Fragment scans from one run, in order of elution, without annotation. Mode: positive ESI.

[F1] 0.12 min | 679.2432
261.1230	44
337.1042	690
338.1083	95
365.1385	999
365.1887	44
366.1390	276
367.1422	91
398.8310	35
425.9027	44
483.5081	40
487.5651	42
500.7926	37
503.8918	57
527.7380	37

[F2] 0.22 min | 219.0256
90.9722	34
104.1027	71
143.0087	26
150.9970	15
152.0231	16
162.0009	20
168.0018	26
177.0246	22
187.9865	17
191.0397	125
198.0156	17
200.0428	120
209.0485	79
219.0254	999

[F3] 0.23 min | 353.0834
168.0408	56
173.0380	304
175.0209	62
175.0560	56
191.0318	46
203.0496	999
204.0553	97
205.0478	62
255.0706	72
264.0746	136
265.0746	79
266.0671	58
272.0649	366
281.0699	96

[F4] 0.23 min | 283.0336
138.0309	41
143.0141	35
147.0382	73
162.0434	86
165.0394	49
173.0262	99
174.0427	90
183.0482	243
184.0516	52
185.0280	40
192.0543	999
193.0559	110
200.0446	58
203.0402	76

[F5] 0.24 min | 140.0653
82.0081	8
93.0366	18
95.0533	15
96.0717	39
101.0259	12
114.0858	30
119.0132	49
121.0362	180
122.0348	8
128.0203	9
133.0206	8
136.0138	11
137.0229	22
140.0657	999

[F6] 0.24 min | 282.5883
127.0353	54
147.0376	66
162.0421	58
173.0265	42
174.0430	77
183.0488	368
185.0313	46
191.0350	63
192.0540	999
193.0533	196
200.0450	62
203.0389	88
263.0612	47
281.0715	46

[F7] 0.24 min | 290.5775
85.0231	15
140.0199	16
155.0261	40
161.0239	30
164.0316	19
170.0316	40
182.0327	28
191.0377	185
192.0509	18
200.0432	999
201.0473	49
209.0482	132
219.0181	28
237.0251	15

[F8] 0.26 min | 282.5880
145.0450	46
147.0348	49
153.0369	69
155.0191	47
162.0423	111
173.0260	68
174.0451	66
183.0486	356
185.0264	58
192.0533	999
193.0555	162
200.0423	108
201.0600	80
281.0756	70

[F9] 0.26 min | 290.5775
127.0333	22
146.0204	24
155.0242	38
156.0350	17
161.0272	23
164.0311	26
182.0308	37
189.0047	22
191.0372	224
200.0429	999
201.0479	62
202.0399	15
209.0471	159
219.0181	23

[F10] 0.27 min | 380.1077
155.0256	26
161.0244	14
170.0306	17
191.0379	68
200.0430	999
201.0476	42
202.0472	22
203.0518	843
204.0541	22
209.0484	101
281.0635	15
289.0711	18
290.0764	275
291.0806	32

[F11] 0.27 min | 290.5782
127.0353	36
145.0429	22
149.0238	22
155.0264	46
158.9946	33
164.0307	47
170.0332	23
182.0315	42
191.0379	211
192.0472	29
200.0431	999
201.0463	22
209.0482	107
219.0148	31

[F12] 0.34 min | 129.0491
79.0490	9
83.0069	11
83.0428	10
83.0797	10
84.0386	185
98.9707	8
100.0725	8
102.0474	8
111.0734	10
112.0826	56
113.0181	10
114.0041	8
127.0092	13
129.0488	999

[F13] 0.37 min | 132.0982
86.0555	106
86.0910	999
87.0949	108
88.0236	41
90.0484	26
90.9463	19
97.0190	22
114.0871	30
115.0670	17
132.0980	436

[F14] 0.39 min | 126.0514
86.0908	52
93.0161	41
97.0201	74
111.0288	43
126.0505	999

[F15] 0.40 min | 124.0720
96.0416	36
97.0253	76
97.0634	32
103.0181	49
104.0266	56
111.0286	42
112.0386	44
124.0720	999

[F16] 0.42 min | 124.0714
97.0585	65
100.0178	41
110.9736	31
124.0728	999

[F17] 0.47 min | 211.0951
96.0367	128
105.0298	279
106.0376	91
126.0523	434
139.0318	104
149.0564	999
153.0300	118
154.1233	87
165.0518	98
166.0498	87
174.0582	81
199.0518	101
200.0020	151
211.0930	686

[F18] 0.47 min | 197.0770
110.0540	262
111.0373	204
125.0540	233
126.0519	262
137.0555	553
147.0465	271
150.9889	252
151.0778	233
154.9423	242
156.9552	242
179.0750	204
180.1198	204
191.0264	504
197.0796	999

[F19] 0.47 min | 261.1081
105.0294	130
138.0391	83
145.0149	61
152.9791	76
158.0851	68
183.0414	130
188.0768	90
190.0416	83
194.0271	85
195.0546	68
215.0280	76
237.0241	66
247.0860	66
261.1097	999

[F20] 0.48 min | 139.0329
83.0452	83
83.0789	89
93.0654	108
95.0038	71
111.0407	108
118.0298	74
120.0388	123
139.0338	999

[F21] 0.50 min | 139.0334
111.0054	135
111.0398	74
122.0574	50
126.0401	98
139.0339	999

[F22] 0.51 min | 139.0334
99.0849	64
100.0236	66
109.0257	43
111.0391	74
112.0819	74
126.0399	58
127.0287	69
133.9534	46
139.0340	999

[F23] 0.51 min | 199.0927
134.0250	103
137.0153	115
137.0565	68
138.0509	84
144.1430	90
152.0668	75
158.0360	78
166.0361	75
179.0455	75
180.0662	81
183.0632	75
189.0600	106
192.0258	68
199.0900	999

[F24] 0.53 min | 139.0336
111.0017	62
116.0247	107
125.0310	73
125.9515	68
130.9957	56
139.0329	999

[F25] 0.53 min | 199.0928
90.0637	149
91.0465	83
95.0451	83
97.0262	138
105.0292	83
126.0655	93
152.0423	100
154.0590	166
154.9939	100
173.0091	83
175.0435	86
176.0103	83
181.0124	90
199.0910	999

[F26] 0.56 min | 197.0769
93.0663	53
105.0303	58
110.0433	78
126.0526	126
147.9910	81
149.0320	78
151.0338	372
157.0166	60
172.9765	81
173.0116	73
176.9942	50
178.0362	50
195.0166	68
197.0774	999

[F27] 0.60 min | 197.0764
95.0783	74
107.0759	47
111.9625	55
138.0631	52
151.0482	58
152.0361	58
152.0693	72
155.0693	50
181.0419	61
187.0256	61
197.0767	999

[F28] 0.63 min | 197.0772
95.0397	60
98.1018	65
105.0292	65
109.0189	62
109.0639	52
125.0576	71
139.9594	60
146.0396	79
158.0029	68
172.0577	76
175.0253	71
179.1032	76
181.0525	95
197.0773	999

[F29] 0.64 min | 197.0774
96.0854	78
110.9725	73
115.0039	70
128.0222	65
128.9836	83
131.0704	67
131.9501	80
144.9923	73
147.0280	70
153.0594	99
155.0231	67
166.0332	65
171.0515	83
197.0755	999

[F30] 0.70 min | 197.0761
107.0332	72
124.9967	63
126.0510	35
128.9929	43
137.1029	76
173.0067	52
174.0428	61
179.0632	54
180.0649	43
190.9621	41
197.0762	999

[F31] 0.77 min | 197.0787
109.0599	49
140.0440	57
152.0346	43
153.0720	39
154.0552	43
159.0396	46
165.0518	40
174.9838	48
175.0247	39
175.9840	36
178.0120	66
181.0789	52
189.0660	60
197.0760	999

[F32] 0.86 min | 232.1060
128.1020	581
134.0075	465
140.0350	534
141.9925	627
146.9605	604
161.0424	674
167.0039	534
180.0894	604
188.1169	999
190.0130	767
194.0441	604
194.0682	511
197.9245	720
215.0996	743

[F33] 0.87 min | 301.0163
157.0797	482
181.0800	53
185.0822	75
186.0859	181
187.1135	60
205.0312	68
219.0016	94
221.0551	999
222.0632	150
223.0543	103
243.0855	60
251.0390	56
299.1459	74
301.0146	121

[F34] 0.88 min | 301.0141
86.0918	36
139.0246	36
157.0803	215
170.0810	37
185.0811	53
186.0862	211
186.9991	37
221.0569	999
222.0649	58
223.0534	284
243.0141	50
264.0616	37
292.8977	39
294.9925	38

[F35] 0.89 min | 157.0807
106.9863	96
111.0745	90
113.0545	115
117.9597	40
124.9997	98
127.0709	52
132.9610	56
133.0268	73
133.9725	63
134.0382	52
139.0519	54
139.0778	77
150.9948	67
157.0818	999

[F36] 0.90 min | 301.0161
105.0293	43
121.0285	40
127.0730	77
157.0815	110
172.0664	45
185.0816	123
186.0886	205
204.0325	54
221.0583	999
222.0654	137
223.0528	246
283.1932	41
285.1035	48
301.0120	174

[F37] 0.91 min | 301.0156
163.0676	40
169.0603	25
175.1050	33
181.0467	28
185.0810	83
186.0871	116
186.1120	27
187.0935	47
205.0341	36
221.0572	999
222.0585	124
223.0531	145
239.0201	28
301.0195	92

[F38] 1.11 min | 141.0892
84.9647	42
85.0247	43
88.9266	29
90.9423	30
95.0829	71
97.0605	999
99.0762	114
106.9336	28
108.0335	46
113.9533	39
118.0437	38
123.0751	48
133.9501	38
141.0878	906

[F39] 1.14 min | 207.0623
127.0718	67
146.0426	76
148.0555	82
161.0419	58
170.0683	61
176.0795	76
177.0924	73
183.0077	76
183.1167	79
187.0405	90
187.0744	70
189.1327	93
200.0649	93
207.0609	999

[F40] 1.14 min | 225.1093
109.1003	61
127.1074	64
139.0346	64
141.0945	133
144.0772	53
151.1065	64
159.9696	80
163.0514	61
191.1086	64
206.0648	119
208.0906	72
212.0881	83
217.0714	77
225.1110	999

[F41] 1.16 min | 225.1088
85.0618	78
116.9631	72
129.0518	78
129.9333	81
140.0600	78
149.0564	75
150.1039	78
161.9933	72
162.1096	66
184.9850	72
207.1467	87
209.0793	81
219.0075	90
225.1093	999

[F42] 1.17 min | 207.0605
105.0274	57
106.0386	63
133.0578	70
148.0366	48
149.1330	50
158.9730	59
165.0874	105
179.0022	57
181.0260	37
184.9715	70
185.0184	63
193.1254	37
205.0128	46
207.0598	999

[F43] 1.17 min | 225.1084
108.0334	55
117.0353	68
123.0418	78
161.0205	66
163.1375	55
165.0133	98
166.0193	66
168.0532	66
175.0062	63
202.0098	63
206.0762	129
213.0384	71
216.0618	101
225.1111	999

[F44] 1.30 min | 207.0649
101.0595	63
105.0297	104
111.0757	61
133.0975	53
140.0306	57
145.0060	53
147.0195	53
147.0637	53
170.0627	65
173.0587	59
175.0251	63
189.0726	182
195.0465	68
207.0639	999

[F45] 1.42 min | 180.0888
125.0913	41
126.0953	41
136.0262	69
142.8700	51
143.1119	61
153.0725	74
159.0599	72
159.0814	87
162.0816	97
171.0851	999
176.9877	46
180.0888	501

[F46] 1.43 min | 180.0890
93.0139	52
97.1003	50
105.0331	52
127.0400	53
143.1071	83
144.1085	58
151.0658	55
159.0814	97
162.0898	53
168.0579	63
170.0684	67
171.0847	999
171.2150	58
180.0879	433

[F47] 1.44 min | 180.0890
91.0470	25
105.0607	26
125.0911	99
135.0582	27
141.0158	28
143.1033	49
145.0307	26
153.0726	38
162.0820	42
168.0912	87
169.0561	33
171.0842	999
171.1670	28
180.0884	797

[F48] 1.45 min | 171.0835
99.0424	86
110.0053	65
118.0803	89
124.0728	86
125.0928	182
132.1282	79
142.0544	89
143.1008	55
145.0147	82
150.0493	124
152.0772	65
155.0931	93
171.0847	999

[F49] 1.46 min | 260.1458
125.0888	19
143.1045	62
162.0751	32
171.0837	275
172.0872	20
180.0885	999
181.0547	29
181.0948	37
182.0854	15
199.0595	51
215.0317	22
217.0744	65
231.0372	16
243.0252	24

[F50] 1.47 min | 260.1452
125.0921	44
143.1038	101
162.0762	19
171.0845	408
176.9837	21
180.0894	999
181.0936	25
182.0833	31
184.9862	15
188.9856	17
199.0627	20
217.0744	70
231.0773	19
243.0314	28

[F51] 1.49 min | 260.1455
125.0931	21
135.0622	20
143.1043	104
162.0787	21
171.0842	379
172.0863	37
173.0448	16
180.0887	999
181.0939	54
199.0587	50
207.9770	15
217.0768	70
242.0115	21
243.0242	43

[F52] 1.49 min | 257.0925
89.9349	94
97.0995	88
105.0260	153
107.0738	94
149.0571	103
170.0013	85
171.0836	507
179.0835	147
180.0892	999
196.0694	88
215.0266	179
217.0815	106
233.0428	94
248.0901	88

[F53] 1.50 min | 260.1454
124.0869	14
125.0934	42
143.1040	112
162.0770	33
171.0830	352
180.0890	999
180.1300	11
181.0910	47
189.0073	11
199.0652	49
212.9847	12
217.0741	58
231.0761	14

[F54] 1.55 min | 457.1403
134.9993	69
143.1055	144
183.0931	119
203.0574	78
205.0762	69
266.8724	89
297.0359	782
297.1408	103
308.0422	83
313.0612	136
315.0442	999
369.1200	86
454.2076	72
455.1348	69

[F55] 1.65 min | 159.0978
81.0625	77
95.0803	93
97.0617	236
99.0719	85
106.9870	45
113.0965	56
123.0762	69
124.0826	61
128.1027	74
135.9373	101
141.0894	999
142.0907	61
159.0989	82

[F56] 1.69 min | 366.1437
143.0675	97
149.0583	87
181.0804	326
183.0965	206
199.0564	103
209.0766	170
223.9791	93
243.1009	110
296.0909	113
343.0666	67
346.1698	77
347.1439	127
363.0672	107
366.1406	999

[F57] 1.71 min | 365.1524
141.0882	234
151.0715	169
177.0585	177
178.1195	298
179.0652	201
181.0841	999
183.1052	169
209.0782	612
217.0729	314
233.0675	234
297.0519	234
303.0864	209
304.0899	201
337.0263	201

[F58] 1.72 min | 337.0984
151.0733	64
179.0641	65
179.0857	56
181.0817	999
182.0801	78
183.0592	52
183.0910	93
257.1395	56
272.9780	53
335.1801	61

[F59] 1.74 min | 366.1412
157.0802	99
177.0573	92
181.0836	681
182.0734	134
183.1020	145
189.9570	99
209.0651	134
210.0888	92
211.0131	92
211.0971	95
221.0903	145
245.0282	95
287.9434	99
366.1376	999

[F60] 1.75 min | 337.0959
99.0748	28
107.0378	34
177.0076	27
179.0654	46
181.0827	999
182.0838	53
199.0949	29
204.0893	43
206.0525	38
289.9892	36
320.0575	27
325.0450	31
332.7185	27
334.3482	25

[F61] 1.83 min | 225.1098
95.0455	77
121.0962	87
145.9859	63
155.1059	85
157.9577	77
181.1147	77
183.9263	53
187.0645	53
187.0777	82
189.1243	53
196.0433	71
207.0616	53
208.0808	74
225.1099	999

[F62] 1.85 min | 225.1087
99.0376	52
105.0265	54
111.0707	56
113.0212	65
113.9597	52
137.0328	54
149.1282	50
151.0656	50
155.0229	69
159.9712	56
164.9651	56
170.0778	88
192.0626	60
225.1077	999

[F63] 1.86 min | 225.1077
97.9942	86
139.1074	67
143.1076	64
155.9662	92
180.0091	89
180.9774	67
191.1029	89
193.0486	83
195.0899	67
197.0076	61
199.0689	64
207.1315	92
209.0806	89
225.1070	999

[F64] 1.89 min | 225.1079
133.0985	48
136.9255	51
147.9804	55
150.1164	70
165.0539	61
179.0820	48
194.0862	64
195.0185	64
201.0345	51
203.0557	53
207.1466	70
212.0676	48
223.1072	75
225.1094	999

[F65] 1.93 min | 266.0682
83.0226	681
136.9320	590
142.0794	681
146.0573	545
151.0357	931
160.9803	681
178.0581	590
187.0193	545
194.0904	681
203.0186	567
205.0481	931
230.0962	567
242.9906	953
244.0599	999

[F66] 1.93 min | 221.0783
149.0470	107
154.9866	81
155.1132	156
159.0303	114
167.1016	88
168.0705	91
187.9979	107
190.0473	78
195.9633	68
196.9516	78
197.0308	97
201.0924	97
204.0914	88
221.0761	999

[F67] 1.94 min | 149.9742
95.0418	45
105.0290	94
107.0807	38
123.0788	42
125.0484	63
131.9976	43
137.0373	68
149.9731	999

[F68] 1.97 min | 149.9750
85.0222	22
98.9996	35
105.0309	78
106.9676	39
133.0739	45
138.0598	46
149.9747	999

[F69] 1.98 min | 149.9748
91.0560	37
104.9513	34
105.0280	88
106.0319	44
110.0078	31
121.9787	32
122.9435	49
126.0427	49
132.0022	32
134.0377	48
138.0403	46
149.9753	999

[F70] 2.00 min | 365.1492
123.0374	145
151.0792	171
194.8678	190
205.0850	999
206.0929	171
213.1160	158
228.9729	152
240.0322	158
243.0874	285
252.0909	202
253.0401	221
277.1032	234
278.9286	152
281.0310	164

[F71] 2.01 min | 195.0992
97.9851	93
133.0624	87
135.0381	101
141.0492	155
141.9701	93
142.0290	101
153.0900	82
154.9777	82
166.0478	87
171.0493	82
174.0838	87
177.0867	144
190.9606	84
195.0965	999

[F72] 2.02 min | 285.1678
143.0420	71
144.0590	74
171.0430	74
181.9830	59
195.0381	66
203.0263	115
203.0739	81
237.0601	59
250.0050	61
267.1678	56
268.1510	101
275.0929	61
283.1518	83
285.1669	999

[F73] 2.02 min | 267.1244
135.0741	73
173.0766	79
181.1406	67
200.9515	97
202.0582	67
203.0501	76
209.0801	128
211.0395	91
215.0225	158
231.1038	79
237.0300	67
239.0698	140
248.1646	100
267.1223	999

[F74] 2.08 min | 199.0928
99.0843	33
111.0776	32
139.0740	58
146.9579	46
165.0914	28
166.0638	28
175.0228	56
176.0104	34
180.1812	31
181.0841	480
182.0878	41
182.1035	34
183.1022	105
199.0933	999

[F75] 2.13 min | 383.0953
173.0802	86
183.0981	208
221.0771	60
223.0385	64
223.0929	975
230.0581	89
250.1017	84
267.0572	64
284.0794	80
290.1027	60
300.1060	77
308.9385	64
355.1711	73
383.0926	999

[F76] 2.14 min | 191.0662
107.0756	74
118.0821	90
131.0010	77
144.0429	81
147.9754	68
150.0627	74
153.0820	113
154.0960	87
155.1034	84
159.0448	90
169.0629	64
173.0050	74
173.0945	110
191.0639	999

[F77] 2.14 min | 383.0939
104.0565	122
181.0429	59
183.0981	155
184.1388	43
197.0159	38
201.0690	45
223.0914	363
224.0962	45
225.1105	94
229.1544	41
242.0884	41
381.1259	63
381.1682	71
383.0915	999

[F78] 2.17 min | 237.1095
81.0352	45
123.1175	43
137.0551	36
150.0441	71
163.0758	119
165.1100	41
179.1221	46
181.0726	50
215.0370	55
215.0618	40
217.0385	45
221.0574	41
225.0044	41
237.1093	999

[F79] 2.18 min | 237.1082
89.0525	94
98.0549	78
113.0499	67
125.0600	145
131.0848	89
140.0541	100
163.0763	110
166.0597	70
170.0497	81
174.0667	100
196.0734	89
219.0399	81
221.1226	81
237.1071	999

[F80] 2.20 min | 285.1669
133.0858	40
196.0075	34
213.0733	26
221.0735	42
223.0507	27
225.0253	27
235.0650	26
239.0519	30
253.0843	38
267.1284	29
267.1527	77
283.1499	38
283.1756	50
285.1665	999

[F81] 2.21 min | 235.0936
83.0810	59
115.0436	94
119.0278	52
145.0616	54
151.0317	94
151.0731	73
161.0119	61
169.0548	78
176.0719	64
189.1101	57
193.0763	113
211.0173	59
212.0608	90
235.0958	999

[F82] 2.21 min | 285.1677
99.0374	45
165.0721	44
188.0994	48
209.1214	68
225.0883	68
238.0962	54
249.1910	45
251.1354	61
253.0872	61
254.0907	57
257.0718	48
268.1541	54
283.1529	186
285.1678	999

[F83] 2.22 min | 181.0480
83.0780	56
88.9433	32
100.9402	37
105.0721	35
119.0834	47
121.0670	41
135.0784	60
137.0919	80
155.0647	34
163.0671	94
163.1064	34
165.0889	117
167.0368	37
181.0468	999

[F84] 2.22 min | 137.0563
81.0266	42
88.0178	55
119.0292	34
119.0812	38
122.0322	101
122.9999	49
137.0569	999

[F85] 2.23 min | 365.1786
137.0606	31
167.0682	43
177.0575	35
181.0467	31
183.0520	79
187.1146	32
235.0593	32
261.0653	32
314.1725	30
347.1670	203
349.1730	46
363.1094	39
363.1652	63
365.1808	999

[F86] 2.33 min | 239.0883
113.0668	68
149.0961	86
157.0825	79
163.0726	110
175.1089	82
179.0415	89
180.0659	70
181.0627	112
192.0331	72
192.0657	100
196.1106	170
203.0648	68
223.1351	163
239.0918	999

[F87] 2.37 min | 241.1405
95.0801	42
99.0385	33
126.0489	57
141.0882	41
162.1012	28
164.0816	29
183.1000	42
189.0950	42
206.1097	43
207.1419	59
223.0295	28
223.1018	77
225.1526	48
241.1397	999

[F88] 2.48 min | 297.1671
109.0874	81
127.1093	79
135.0383	102
174.0834	92
185.0603	74
187.1101	77
221.1174	82
226.0643	79
231.1311	71
243.1009	72
263.1721	79
295.1170	126
295.1523	124
297.1684	999

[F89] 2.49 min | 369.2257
125.0945	87
163.0758	51
206.0888	68
215.0575	56
219.0978	64
267.1136	66
304.1579	53
309.1682	53
332.2226	54
351.1747	102
351.2101	150
367.1669	438
367.2054	367
369.2219	999

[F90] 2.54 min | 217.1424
83.0811	30
97.0968	75
105.0304	68
125.0920	121
133.0928	26
135.0755	27
143.1029	44
151.0768	40
155.0082	29
157.0610	26
181.0834	22
183.1279	21
189.0903	37
217.1429	999

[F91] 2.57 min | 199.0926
81.0634	70
85.0587	67
91.0511	255
100.0203	75
120.0867	86
125.0989	110
127.0485	89
128.1208	72
165.1253	118
179.0838	75
181.0853	220
181.1195	78
188.0816	158
199.0944	999

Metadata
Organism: Homo sapiens
Instrument: maXis
Material: skin
Clinical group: healthy
Data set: DrugMetabolism
Repository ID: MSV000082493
